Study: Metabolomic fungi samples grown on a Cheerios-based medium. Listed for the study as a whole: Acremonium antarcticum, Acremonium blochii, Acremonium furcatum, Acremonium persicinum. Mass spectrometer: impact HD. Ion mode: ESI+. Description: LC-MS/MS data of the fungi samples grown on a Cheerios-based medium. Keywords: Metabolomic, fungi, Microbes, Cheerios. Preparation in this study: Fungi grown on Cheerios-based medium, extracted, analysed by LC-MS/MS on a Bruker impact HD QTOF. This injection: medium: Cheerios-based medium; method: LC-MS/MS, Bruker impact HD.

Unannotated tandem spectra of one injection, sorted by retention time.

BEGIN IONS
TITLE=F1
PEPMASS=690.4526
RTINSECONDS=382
123.041 100
137.059 45
193.086 50
195.099 41
197.078 57
209.077 44
255.118 69
307.099 83
311.146 52
329.156 79
351.160 47
353.175 59
369.154 40
687.447 50
END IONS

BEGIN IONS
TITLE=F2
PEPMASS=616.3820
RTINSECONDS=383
486.243 1
504.257 1
560.319 9
561.323 3
562.333 3
563.338 1
616.382 100
END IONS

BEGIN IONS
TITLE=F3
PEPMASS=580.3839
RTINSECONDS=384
123.043 8
137.058 8
193.083 7
202.123 11
228.104 8
302.176 14
330.170 8
376.247 7
404.241 7
422.251 7
478.317 25
479.318 8
480.328 12
580.383 100
END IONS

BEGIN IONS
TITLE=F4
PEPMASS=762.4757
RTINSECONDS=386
123.042 9
137.056 5
184.074 15
195.099 5
209.081 7
251.125 5
255.120 5
271.116 5
385.185 4
535.323 14
536.325 5
537.334 5
706.411 6
762.476 100
END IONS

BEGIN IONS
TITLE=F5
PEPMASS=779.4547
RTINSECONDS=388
123.042 4
184.075 3
197.079 2
253.104 2
255.120 2
372.148 2
390.157 2
407.241 2
535.322 3
723.394 4
724.396 2
776.467 2
777.448 2
779.456 100
END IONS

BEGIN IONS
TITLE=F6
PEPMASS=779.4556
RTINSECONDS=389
123.041 4
130.065 5
137.059 2
181.085 2
184.073 5
211.094 2
223.095 2
237.110 3
255.121 3
279.159 3
723.390 6
776.471 3
777.479 3
779.455 100
END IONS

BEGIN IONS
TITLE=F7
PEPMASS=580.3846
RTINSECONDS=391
202.124 5
228.103 6
302.176 24
303.179 5
330.171 14
348.181 13
362.234 16
376.248 9
404.244 30
405.247 8
478.317 20
479.320 7
524.322 9
580.385 100
END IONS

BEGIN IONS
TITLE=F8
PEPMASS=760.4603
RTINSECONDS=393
123.042 4
184.075 7
209.079 2
223.098 2
253.107 2
255.121 2
267.120 2
269.137 2
658.395 4
659.402 2
660.401 2
704.395 6
705.401 3
760.460 100
END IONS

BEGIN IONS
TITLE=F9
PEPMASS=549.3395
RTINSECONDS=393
123.042 16
139.077 22
167.070 17
179.068 18
185.080 27
207.065 21
225.078 31
377.196 16
437.216 17
489.321 20
546.377 49
547.383 33
547.511 14
549.342 100
END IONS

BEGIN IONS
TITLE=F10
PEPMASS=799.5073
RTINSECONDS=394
123.043 2
151.072 1
279.157 8
280.161 1
360.216 2
407.241 3
504.279 1
578.350 1
663.409 11
664.412 4
743.448 3
744.448 2
797.493 4
799.508 100
END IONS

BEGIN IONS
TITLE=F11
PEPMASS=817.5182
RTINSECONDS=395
123.042 1
137.059 1
181.085 1
197.080 1
209.078 2
390.190 2
645.413 2
756.463 1
757.482 1
761.459 3
762.463 1
814.523 2
815.485 4
817.517 100
END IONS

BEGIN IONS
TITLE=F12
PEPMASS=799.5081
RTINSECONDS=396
151.073 3
219.123 3
279.158 8
360.214 3
407.241 40
408.244 9
409.249 2
488.299 33
489.302 9
663.409 13
664.412 5
799.508 100
END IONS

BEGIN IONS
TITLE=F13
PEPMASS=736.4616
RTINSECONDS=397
732.467 10
733.469 100
734.473 33
736.461 35
END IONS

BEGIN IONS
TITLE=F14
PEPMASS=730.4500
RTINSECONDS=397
284.128 2
302.141 2
330.135 4
348.145 2
376.140 6
602.331 5
620.341 5
670.432 2
674.388 5
675.391 2
676.404 44
677.406 16
678.409 2
730.451 100
END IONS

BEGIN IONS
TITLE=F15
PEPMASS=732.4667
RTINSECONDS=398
602.330 1
620.343 1
674.387 1
676.404 6
677.407 2
730.451 8
732.467 100
END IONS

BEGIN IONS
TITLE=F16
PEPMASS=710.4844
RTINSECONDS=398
284.129 69
286.145 41
302.140 69
312.124 24
314.140 20
330.135 88
332.149 22
348.145 64
358.129 29
376.140 100
377.143 20
386.197 42
394.151 28
404.208 26
END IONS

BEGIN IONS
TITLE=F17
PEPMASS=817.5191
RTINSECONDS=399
645.411 1
761.454 3
762.456 1
814.528 1
817.519 100
END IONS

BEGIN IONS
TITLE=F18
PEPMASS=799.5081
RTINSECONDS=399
401.210 13
407.243 33
429.203 32
430.208 26
488.299 21
503.275 27
504.280 37
577.350 52
578.353 88
579.356 17
651.422 16
652.428 39
663.408 14
799.508 100
END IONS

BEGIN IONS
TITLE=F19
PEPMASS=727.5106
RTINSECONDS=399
284.130 25
286.144 14
302.139 26
330.134 35
348.146 23
376.140 43
377.143 12
386.197 23
404.206 14
450.214 14
602.332 13
674.389 85
675.391 22
676.403 100
END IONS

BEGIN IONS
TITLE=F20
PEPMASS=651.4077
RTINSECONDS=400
279.157 4
593.330 4
595.346 6
649.393 46
651.408 100
END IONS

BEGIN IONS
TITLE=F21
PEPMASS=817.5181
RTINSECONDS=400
123.041 1
137.057 1
181.084 1
209.081 1
255.123 1
279.159 1
645.409 1
757.492 1
761.454 3
762.458 1
813.523 1
814.527 3
815.502 1
817.518 100
END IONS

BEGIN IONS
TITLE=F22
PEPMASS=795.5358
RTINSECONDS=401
341.158 14
401.209 16
407.242 34
429.204 40
447.215 13
477.320 11
488.296 16
503.275 48
504.280 15
549.354 15
577.348 100
578.354 34
651.424 50
652.426 23
END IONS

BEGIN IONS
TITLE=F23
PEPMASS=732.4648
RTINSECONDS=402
279.157 2
674.388 3
676.403 6
677.405 2
730.450 34
732.465 100
END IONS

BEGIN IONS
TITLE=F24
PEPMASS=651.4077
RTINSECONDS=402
590.401 6
593.329 8
595.345 6
648.437 4
649.392 100
651.407 91
END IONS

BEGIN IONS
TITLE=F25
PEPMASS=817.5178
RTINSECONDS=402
123.044 3
137.059 2
360.217 2
407.240 7
408.244 4
488.294 2
489.300 2
502.312 2
560.392 3
761.457 3
813.514 2
814.526 12
815.527 5
817.519 100
END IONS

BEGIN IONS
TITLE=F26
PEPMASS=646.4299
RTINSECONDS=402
123.042 7
216.135 8
234.150 8
262.143 9
280.154 17
329.157 8
474.280 12
534.307 8
586.408 39
587.411 12
643.441 7
643.499 10
644.413 15
646.430 100
END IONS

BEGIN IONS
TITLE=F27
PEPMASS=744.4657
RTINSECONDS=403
614.331 1
632.340 1
688.401 6
689.409 2
690.418 4
691.422 1
744.466 100
END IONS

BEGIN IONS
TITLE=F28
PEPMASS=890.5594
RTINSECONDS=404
124.087 3
181.082 3
197.080 4
255.121 3
269.138 3
491.339 4
560.390 3
627.386 10
628.394 5
639.387 4
663.409 13
664.415 6
834.493 4
890.561 100
END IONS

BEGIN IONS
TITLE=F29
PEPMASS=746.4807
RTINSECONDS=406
688.405 4
690.420 6
744.466 81
746.481 100
END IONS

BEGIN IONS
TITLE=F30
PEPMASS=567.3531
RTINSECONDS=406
173.061 33
187.076 69
215.071 98
219.066 42
233.082 96
243.067 29
261.076 63
261.150 22
263.091 36
275.130 29
279.087 25
289.144 100
307.082 32
317.140 42
END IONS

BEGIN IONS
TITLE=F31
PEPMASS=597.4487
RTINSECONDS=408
123.040 5
181.084 3
195.102 3
209.080 3
223.094 2
237.108 2
251.126 3
301.214 14
319.225 34
320.228 6
579.439 51
580.439 18
581.446 3
597.448 100
END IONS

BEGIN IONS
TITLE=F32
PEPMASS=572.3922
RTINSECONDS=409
202.123 10
220.134 6
230.118 4
248.129 21
266.140 21
288.121 4
348.143 4
400.247 15
401.250 3
460.267 21
461.272 6
512.372 19
513.376 8
572.392 100
END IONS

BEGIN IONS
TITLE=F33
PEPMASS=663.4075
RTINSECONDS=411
123.043 3
137.057 2
181.084 2
197.079 2
255.120 2
279.158 7
280.160 2
407.241 2
533.277 2
607.349 7
608.344 2
660.450 4
661.443 3
663.409 100
END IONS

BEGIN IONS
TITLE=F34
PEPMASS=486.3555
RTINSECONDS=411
123.043 18
137.058 10
179.067 7
179.106 9
181.083 7
195.100 8
209.079 17
223.093 9
237.109 6
255.120 13
267.123 8
374.230 41
375.231 12
486.357 100
END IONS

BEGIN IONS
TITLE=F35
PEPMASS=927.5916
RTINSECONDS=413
151.073 5
219.123 8
266.150 4
279.157 11
347.210 4
360.215 2
407.242 8
408.244 2
488.299 3
535.323 2
616.382 6
617.386 2
663.410 3
927.591 100
END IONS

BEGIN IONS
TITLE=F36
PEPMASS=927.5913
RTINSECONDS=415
151.074 3
219.124 5
266.149 4
279.158 4
347.208 3
360.214 2
407.241 17
408.243 3
616.383 17
617.387 6
618.388 2
663.407 4
664.413 2
927.591 100
END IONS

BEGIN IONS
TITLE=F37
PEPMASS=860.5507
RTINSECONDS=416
804.487 3
805.491 1
858.535 8
860.551 100
END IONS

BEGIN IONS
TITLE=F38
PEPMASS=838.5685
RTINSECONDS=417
338.139 20
356.150 32
374.162 19
384.146 51
385.149 13
402.156 100
403.160 22
420.167 33
430.152 20
440.208 17
448.162 42
458.219 41
504.225 24
514.281 30
END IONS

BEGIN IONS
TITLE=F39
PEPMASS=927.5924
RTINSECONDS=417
266.151 12
279.158 17
360.216 6
407.241 17
408.248 5
501.225 9
502.230 7
616.382 5
663.411 18
664.415 7
705.431 8
706.436 6
860.550 10
927.593 100
END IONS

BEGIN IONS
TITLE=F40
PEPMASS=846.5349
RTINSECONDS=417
123.043 6
151.075 5
166.097 4
181.083 3
266.150 14
267.153 3
279.157 19
407.240 29
408.245 6
535.325 23
536.329 9
843.574 5
844.576 35
846.534 100
END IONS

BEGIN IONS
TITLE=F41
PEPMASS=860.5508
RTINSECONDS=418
804.488 3
805.493 1
858.535 28
860.550 100
END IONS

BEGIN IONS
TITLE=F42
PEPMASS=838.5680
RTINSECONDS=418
338.140 34
356.151 38
374.161 23
384.146 58
402.156 100
403.159 23
412.213 18
420.165 25
430.151 22
440.208 21
448.161 38
458.219 48
504.225 20
514.284 34
END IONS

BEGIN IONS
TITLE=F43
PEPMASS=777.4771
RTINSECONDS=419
279.157 1
295.119 1
321.097 1
647.343 1
649.354 1
665.349 1
714.495 1
721.415 6
722.418 2
723.428 4
724.433 1
774.516 5
775.522 3
777.478 100
END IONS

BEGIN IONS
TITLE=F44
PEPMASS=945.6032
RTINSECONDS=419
219.126 1
407.242 2
488.298 1
773.496 1
889.547 1
890.540 1
941.607 2
942.608 2
943.613 1
945.604 100
END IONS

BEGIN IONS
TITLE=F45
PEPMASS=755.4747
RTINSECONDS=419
257.082 2
275.094 4
303.087 5
319.083 3
321.098 10
339.109 4
349.093 2
359.150 3
367.104 5
377.162 7
433.224 6
699.408 4
753.454 6
755.471 100
END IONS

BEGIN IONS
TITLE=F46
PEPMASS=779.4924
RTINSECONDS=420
721.412 2
723.430 4
724.432 2
777.477 31
779.492 100
END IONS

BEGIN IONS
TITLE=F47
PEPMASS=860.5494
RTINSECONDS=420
415.177 2
527.302 1
804.486 3
858.535 31
860.550 100
END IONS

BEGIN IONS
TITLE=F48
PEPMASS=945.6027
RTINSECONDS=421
138.064 1
279.157 1
407.242 4
408.245 1
488.296 2
651.405 1
663.404 1
773.489 1
889.541 2
890.546 1
941.606 3
942.608 5
943.620 1
945.602 100
END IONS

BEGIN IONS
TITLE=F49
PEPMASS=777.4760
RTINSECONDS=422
257.082 1
279.158 2
647.341 1
649.352 1
665.351 1
703.399 1
721.413 6
722.419 2
723.429 3
724.435 2
774.514 2
775.517 2
777.476 100
END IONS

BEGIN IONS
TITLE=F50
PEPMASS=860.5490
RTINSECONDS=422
123.042 1
137.058 1
195.101 1
197.079 1
266.150 3
279.159 2
407.240 2
471.237 1
535.322 1
779.484 1
804.489 2
805.494 1
858.532 15
860.549 100
END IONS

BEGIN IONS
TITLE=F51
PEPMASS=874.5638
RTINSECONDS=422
872.549 92
874.563 100
END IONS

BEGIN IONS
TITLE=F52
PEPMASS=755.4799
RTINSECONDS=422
229.087 9
257.081 26
275.093 4
303.086 4
303.161 6
331.155 16
349.165 4
359.150 7
377.161 4
405.228 19
433.224 11
479.301 6
507.297 8
755.471 100
END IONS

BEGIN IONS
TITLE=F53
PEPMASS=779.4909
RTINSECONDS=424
649.355 1
721.414 1
723.428 4
724.432 2
777.476 10
779.491 100
END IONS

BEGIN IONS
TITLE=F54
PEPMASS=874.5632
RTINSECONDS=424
872.548 99
874.563 100
END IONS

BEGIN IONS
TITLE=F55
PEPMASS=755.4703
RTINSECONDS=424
123.042 1
229.087 1
257.081 3
303.162 1
331.154 2
359.151 1
405.228 2
433.222 1
479.302 1
507.300 1
699.404 4
700.410 2
753.456 2
755.470 100
END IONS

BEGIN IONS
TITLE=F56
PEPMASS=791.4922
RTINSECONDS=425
661.355 1
679.367 1
735.429 5
736.432 2
737.436 1
791.492 100
END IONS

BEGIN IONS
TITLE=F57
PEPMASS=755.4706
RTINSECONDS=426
123.041 1
699.407 4
700.414 2
753.456 2
755.471 100
END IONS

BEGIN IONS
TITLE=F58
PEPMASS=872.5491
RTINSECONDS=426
123.042 1
137.056 1
326.176 1
344.187 1
372.179 1
390.192 2
791.490 3
792.494 1
812.529 2
813.556 2
814.558 1
816.489 2
818.504 1
872.550 100
END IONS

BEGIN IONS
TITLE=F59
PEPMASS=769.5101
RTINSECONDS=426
269.082 22
287.093 30
305.103 22
315.087 60
333.098 100
334.101 20
343.155 24
351.109 55
361.092 20
371.151 28
379.103 63
389.161 64
435.166 23
445.223 54
END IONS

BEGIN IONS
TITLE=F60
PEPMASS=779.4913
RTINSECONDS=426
123.042 2
259.099 3
295.120 5
351.182 3
365.195 2
407.238 4
645.385 2
721.422 3
723.429 3
724.433 2
775.526 5
776.522 17
777.477 39
779.491 100
END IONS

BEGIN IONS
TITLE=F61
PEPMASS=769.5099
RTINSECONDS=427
269.081 26
287.092 35
305.103 20
315.087 61
333.098 100
343.155 28
351.109 54
361.092 21
371.150 39
379.104 55
389.160 75
435.167 22
445.223 64
767.470 22
END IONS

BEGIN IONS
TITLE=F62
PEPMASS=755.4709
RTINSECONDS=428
123.041 4
137.056 3
181.086 2
197.079 2
211.095 3
255.121 2
329.158 2
367.178 2
397.184 3
409.223 3
699.403 3
700.409 2
753.454 5
755.469 100
END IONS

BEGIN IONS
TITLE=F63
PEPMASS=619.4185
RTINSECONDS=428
123.040 1
181.084 1
255.121 1
329.157 1
335.221 2
341.206 1
540.001 1
561.339 1
563.357 4
564.359 1
616.479 1
617.403 12
617.475 2
619.419 100
END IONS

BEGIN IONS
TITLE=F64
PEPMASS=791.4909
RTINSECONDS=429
661.354 1
735.427 5
736.432 2
791.491 100
END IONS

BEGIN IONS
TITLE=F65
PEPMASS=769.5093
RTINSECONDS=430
241.086 23
269.082 100
270.084 18
287.092 17
315.087 15
315.159 23
343.155 58
371.150 27
389.234 15
417.228 61
418.231 15
445.223 34
491.303 25
519.296 28
END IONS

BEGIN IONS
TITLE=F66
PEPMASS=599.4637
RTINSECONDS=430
123.043 7
137.058 4
181.082 4
209.080 7
255.123 4
291.158 4
306.280 12
313.160 4
317.211 4
319.224 52
320.227 8
596.463 4
597.450 15
599.465 100
END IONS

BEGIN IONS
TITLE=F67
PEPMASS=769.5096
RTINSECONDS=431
241.087 17
269.082 84
270.085 14
287.092 16
315.161 24
343.155 51
371.151 18
417.228 36
418.232 16
445.221 25
491.302 22
519.298 16
766.518 49
767.472 100
END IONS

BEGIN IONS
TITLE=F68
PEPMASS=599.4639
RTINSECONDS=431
123.042 5
306.280 15
307.280 4
317.207 5
319.226 100
320.228 20
321.239 5
596.457 14
597.457 10
599.465 68
END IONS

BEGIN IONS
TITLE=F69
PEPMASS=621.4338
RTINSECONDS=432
123.042 2
317.210 3
563.354 2
565.372 3
619.419 37
621.434 100
END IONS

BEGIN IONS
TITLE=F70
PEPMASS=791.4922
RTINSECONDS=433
123.042 1
181.082 1
197.078 1
209.080 1
255.123 2
295.150 1
519.368 1
661.357 1
679.371 1
735.427 5
736.435 2
788.544 3
789.550 1
791.493 100
END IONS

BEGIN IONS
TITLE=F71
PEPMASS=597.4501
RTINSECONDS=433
313.198 4
317.210 8
319.225 100
320.229 19
321.237 5
595.454 61
597.454 17
END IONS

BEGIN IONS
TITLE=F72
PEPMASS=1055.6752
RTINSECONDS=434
219.126 3
266.151 4
279.158 4
360.216 7
407.239 13
408.242 2
488.297 11
489.306 4
621.443 2
663.408 8
664.404 4
744.466 10
745.468 2
1055.676 100
END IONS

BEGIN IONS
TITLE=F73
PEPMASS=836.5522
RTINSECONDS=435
410.196 4
484.266 4
530.276 4
558.342 6
586.340 5
632.344 6
632.416 5
660.412 5
688.404 27
689.410 11
734.481 11
735.486 6
762.479 4
836.551 100
END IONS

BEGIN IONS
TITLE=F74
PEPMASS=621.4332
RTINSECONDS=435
123.041 2
137.057 2
179.069 1
209.081 2
295.152 1
308.297 2
317.208 5
318.214 1
341.206 2
540.009 1
565.369 3
566.377 2
619.423 17
621.434 100
END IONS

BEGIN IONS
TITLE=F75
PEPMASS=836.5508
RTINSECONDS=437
484.268 6
512.263 6
558.343 4
586.337 11
587.343 3
632.342 5
632.414 4
660.409 6
688.404 25
689.404 11
734.486 11
735.484 5
762.478 5
836.549 100
END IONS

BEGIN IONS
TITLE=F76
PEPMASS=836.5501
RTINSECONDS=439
123.042 5
137.057 4
468.273 5
484.269 6
486.285 5
512.265 5
586.336 12
660.409 6
688.403 16
689.408 8
734.482 9
735.488 5
762.481 5
836.551 100
END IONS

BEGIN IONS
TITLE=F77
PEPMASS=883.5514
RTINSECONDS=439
123.042 1
137.056 1
181.085 1
197.078 1
295.151 1
375.107 1
385.167 1
487.231 1
827.482 2
828.485 1
881.453 1
881.539 8
881.627 4
883.552 100
END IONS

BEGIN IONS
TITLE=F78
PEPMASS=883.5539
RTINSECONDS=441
255.120 2
375.109 4
385.165 5
431.166 3
459.237 3
487.235 6
505.247 3
561.306 7
562.310 2
635.384 3
827.493 2
881.538 7
881.629 5
883.552 100
END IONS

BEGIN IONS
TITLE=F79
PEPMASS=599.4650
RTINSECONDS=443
123.040 3
137.058 2
181.084 2
195.100 3
209.080 2
295.152 3
313.161 1
317.209 2
319.226 5
321.241 28
322.245 4
329.157 2
597.450 5
599.465 100
END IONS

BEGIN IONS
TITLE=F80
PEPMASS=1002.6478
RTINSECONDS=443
1000.633 84
1002.647 100
END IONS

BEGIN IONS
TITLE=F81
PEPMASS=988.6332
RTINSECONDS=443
123.042 7
181.084 7
223.096 6
267.121 5
407.242 5
409.183 4
409.216 4
411.201 7
411.243 3
413.180 5
415.194 7
601.485 4
986.617 24
988.635 100
END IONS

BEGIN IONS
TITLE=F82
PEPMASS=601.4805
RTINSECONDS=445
123.042 6
137.059 2
181.084 4
195.101 2
237.109 2
295.154 3
313.162 3
319.223 5
321.241 22
322.247 4
329.157 3
598.452 3
599.466 18
601.481 100
END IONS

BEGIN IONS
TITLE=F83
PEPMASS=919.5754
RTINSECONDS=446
863.512 2
864.518 1
919.575 100
END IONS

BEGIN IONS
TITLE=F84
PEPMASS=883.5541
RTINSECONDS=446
123.043 1
329.155 1
827.492 3
828.493 1
881.539 2
883.553 100
END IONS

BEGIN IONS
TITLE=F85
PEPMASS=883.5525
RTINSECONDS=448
123.041 1
181.086 1
237.113 1
305.140 1
307.155 1
309.134 1
309.168 1
601.479 2
602.481 1
827.495 2
828.493 2
881.536 2
883.552 100
END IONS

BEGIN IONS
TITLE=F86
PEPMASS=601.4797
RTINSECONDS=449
181.084 1
195.100 1
255.118 1
306.278 9
307.284 1
319.225 6
321.241 32
322.244 7
324.290 1
599.470 5
601.480 100
END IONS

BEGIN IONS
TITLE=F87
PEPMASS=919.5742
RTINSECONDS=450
279.157 1
863.513 3
864.516 1
919.574 100
END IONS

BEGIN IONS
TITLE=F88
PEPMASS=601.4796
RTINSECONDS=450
123.042 5
181.083 4
195.099 3
197.077 4
209.078 3
308.293 5
311.146 3
319.224 24
320.230 7
321.241 27
322.245 6
341.156 3
599.464 34
601.479 100
END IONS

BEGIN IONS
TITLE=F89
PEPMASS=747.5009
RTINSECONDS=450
123.042 1
181.084 1
211.096 1
255.123 1
329.156 1
385.181 1
387.196 1
688.515 1
691.440 2
692.445 1
745.487 12
747.501 100
END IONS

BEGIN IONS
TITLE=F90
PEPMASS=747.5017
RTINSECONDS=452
123.042 1
255.123 1
329.156 1
385.182 1
688.514 1
689.524 1
691.438 3
692.442 1
693.449 1
745.488 14
747.502 100
END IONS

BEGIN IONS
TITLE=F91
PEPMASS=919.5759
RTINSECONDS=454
123.041 1
197.082 1
279.159 1
807.453 1
863.510 2
864.516 1
915.612 1
916.617 3
917.617 2
919.575 100
END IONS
